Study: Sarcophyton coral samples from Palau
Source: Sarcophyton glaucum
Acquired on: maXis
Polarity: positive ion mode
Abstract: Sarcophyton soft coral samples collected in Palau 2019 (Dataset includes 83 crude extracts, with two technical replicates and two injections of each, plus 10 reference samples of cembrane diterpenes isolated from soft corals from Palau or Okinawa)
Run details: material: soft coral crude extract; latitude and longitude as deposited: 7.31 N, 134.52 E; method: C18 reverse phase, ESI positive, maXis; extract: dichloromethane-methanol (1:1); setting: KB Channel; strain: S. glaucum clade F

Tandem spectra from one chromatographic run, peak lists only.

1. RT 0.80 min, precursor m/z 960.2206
644.010 999
339.184 661
341.200 570
342.201 158
645.015 142
340.190 134
357.196 83
343.214 68

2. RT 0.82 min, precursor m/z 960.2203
644.011 999
341.199 614
339.184 525
645.018 188
340.186 151
342.202 128
357.192 124

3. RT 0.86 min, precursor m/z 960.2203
644.012 999
339.183 580
341.200 566
342.200 144
340.185 135
645.019 134
357.196 99
343.215 45
358.197 41

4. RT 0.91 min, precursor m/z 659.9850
341.200 999
357.193 438
343.212 376
339.182 339
342.205 220
344.218 138
602.018 128
345.229 111
341.163 111
325.207 104

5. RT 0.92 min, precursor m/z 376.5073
339.181 999
357.196 525
130.976 275
340.187 247
374.197 154
135.093 131
197.111 125
161.070 120
374.298 103
213.149 101

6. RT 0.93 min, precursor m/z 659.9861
341.200 999
343.214 472
357.197 314
342.201 273
361.225 260
339.183 241
344.216 162
602.018 161
340.185 160
345.229 150

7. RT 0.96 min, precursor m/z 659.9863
341.199 999
343.213 433
359.212 232
357.196 229
342.202 229
339.184 173
602.020 168
355.217 160
345.232 155
361.225 127

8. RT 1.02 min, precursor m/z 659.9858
341.199 999
343.212 463
602.020 230
342.206 208
357.192 202
339.183 180
340.188 147
327.221 109
325.207 106
359.201 101

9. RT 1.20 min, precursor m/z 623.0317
623.032 999
540.004 818
477.985 330
558.014 268
475.989 182
393.963 182
455.983 156
415.966 117
413.971 110
541.007 97

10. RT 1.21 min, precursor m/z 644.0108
325.204 999
644.011 637
327.216 543
341.199 334
602.023 326
339.180 210
326.206 154
328.224 141
343.217 103
340.184 97

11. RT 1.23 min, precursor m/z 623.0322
623.032 999
540.005 853
477.985 302
558.016 281
475.990 199
393.964 183
455.983 157
415.966 119
413.971 118
541.007 104

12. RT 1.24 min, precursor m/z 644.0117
325.204 999
644.011 698
327.220 512
602.023 450
341.196 285
326.205 168
339.184 162
328.222 148
622.024 108
603.031 99
